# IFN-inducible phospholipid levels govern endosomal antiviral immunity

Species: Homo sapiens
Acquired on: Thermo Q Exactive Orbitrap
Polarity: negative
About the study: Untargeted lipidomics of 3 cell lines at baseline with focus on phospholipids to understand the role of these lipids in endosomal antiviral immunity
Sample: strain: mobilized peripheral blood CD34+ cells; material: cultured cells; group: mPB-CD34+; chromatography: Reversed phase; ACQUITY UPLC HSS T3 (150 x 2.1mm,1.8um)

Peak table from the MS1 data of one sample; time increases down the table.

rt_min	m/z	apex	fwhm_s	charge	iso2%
9.91	595.373	8.0e3	13	-	-
9.91	705.556	7.7e3	30	-	-
9.93	521.329	3.2e4	12	1	-
9.93	784.517	1.5e4	97	-	-
9.93	635.307	1.3e4	7	-	-
9.93	873.710	7.4e3	9	-	-
9.93	902.611	6.3e3	10	-	-
9.95	559.357	1.7e4	10	-	-
9.95	535.345	1.5e4	10	-	-
9.95	276.993	9.7e3	107	-	-
9.95	422.081	9.0e3	8	-	-
9.97	295.265	1.3e4	33	-	-
9.97	494.214	1.1e4	41	-	-
9.97	656.193	8.5e3	50	-	-
9.97	420.325	5.8e3	22	-	-
9.99	333.281	2.1e4	5	-	-
9.99	579.216	1.7e4	110	-	-
9.99	817.506	1.6e4	5	-	-
9.99	211.919	7.5e3	73	-	-
9.99	588.513	6.3e3	11	-	-
10.01	684.318	1.1e4	31	-	-
10.01	701.597	1.1e4	24	-	-
10.01	873.526	9.6e3	46	-	-
10.01	915.616	7.4e3	25	-	-
10.01	919.604	7.2e3	18	-	-
10.03	1379.996	1.4e4	242	-	-
10.03	203.024	9.1e3	48	-	-
10.03	775.536	8.1e3	19	-	-
10.03	827.564	7.3e3	12	-	-
10.03	724.532	6.2e3	8	-	-
10.03	425.183	6.0e3	13	-	-
10.05	387.116	7.3e3	13	-	-
10.07	527.397	1.9e4	9	-	-
10.07	814.561	1.2e4	65	-	-
10.07	872.603	1.1e4	33	-	-
10.07	829.537	1.1e4	26	-	-
10.07	503.150	7.2e3	11	-	-
10.07	353.217	7.1e3	36	-	-
10.07	453.306	6.6e3	9	-	-
10.09	697.491	1.8e4	4	-	-
10.09	809.519	9.1e3	42	-	-
10.09	169.123	6.3e3	16	-	-
10.11	599.252	9.1e3	66	-	-
10.11	193.927	7.9e3	8	-	-
10.11	203.941	7.8e3	10	-	-
10.15	886.583	9.2e3	24	-	-
10.15	215.165	7.6e3	15	-	-
10.15	782.574	6.2e3	30	-	-
10.18	519.350	2.5e4	6	-	-
10.18	699.500	1.4e4	58	-	-
10.18	183.005	7.2e3	43	-	-
10.20	758.501	1.2e4	89	-	-
10.20	257.926	1.1e4	36	-	-
10.20	873.526	1.0e4	21	-	-
10.20	829.582	9.8e3	26	-	-
10.20	551.196	9.5e3	51	-	-
10.20	856.647	9.4e3	68	-	-
10.20	196.994	8.6e3	88	-	-
10.20	240.925	7.6e3	12	-	-
10.20	232.925	7.5e3	14	-	-
10.20	774.569	7.3e3	20	-	-
10.20	691.541	7.0e3	11	-	-
10.22	812.548	3.3e4	166	-	-
10.22	684.428	9.8e3	36	-	-
10.22	288.949	9.4e3	28	-	-
10.22	902.612	9.3e3	9	-	-
10.22	189.017	8.6e3	21	-	-
10.22	158.939	8.4e3	6	-	-
10.25	721.453	9.6e3	43	-	-
10.25	208.940	9.4e3	39	-	-
10.25	475.175	9.2e3	60	-	-
10.25	637.420	7.7e3	8	-	-
10.27	585.401	1.5e4	19	-	-
10.27	759.576	1.1e4	56	-	-
10.27	901.599	9.5e3	24	-	-
10.29	324.157	8.2e3	11	-	-
10.32	507.382	1.4e4	22	-	-
10.32	797.593	1.2e4	70	-	-
10.32	190.098	1.0e4	22	-	-
10.34	842.676	4.2e4	22	-	-
10.34	447.272	4.1e4	6	-	-
10.34	790.559	4.0e4	218	-	-
10.34	419.240	4.0e4	7	-	-
10.34	787.536	3.9e4	165	-	-
10.34	450.247	3.4e4	8	-	-
10.34	389.280	2.8e4	6	-	-
10.34	447.207	2.8e4	6	-	-
10.34	462.202	2.5e4	7	-	-
10.34	761.520	2.4e4	148	-	-
10.34	436.231	2.3e4	8	-	-
10.34	753.568	2.2e4	92	-	-
10.34	683.317	2.1e4	139	-	-
10.34	527.215	2.0e4	7	-	-
10.34	423.184	1.9e4	6	-	-
10.34	673.483	1.9e4	37	-	-
10.34	432.195	1.8e4	11	-	-
10.34	421.301	1.6e4	22	-	-
10.34	1265.986	1.5e4	118	-	-
10.34	515.259	1.5e4	6	-	-
10.34	517.217	1.5e4	38	-	-
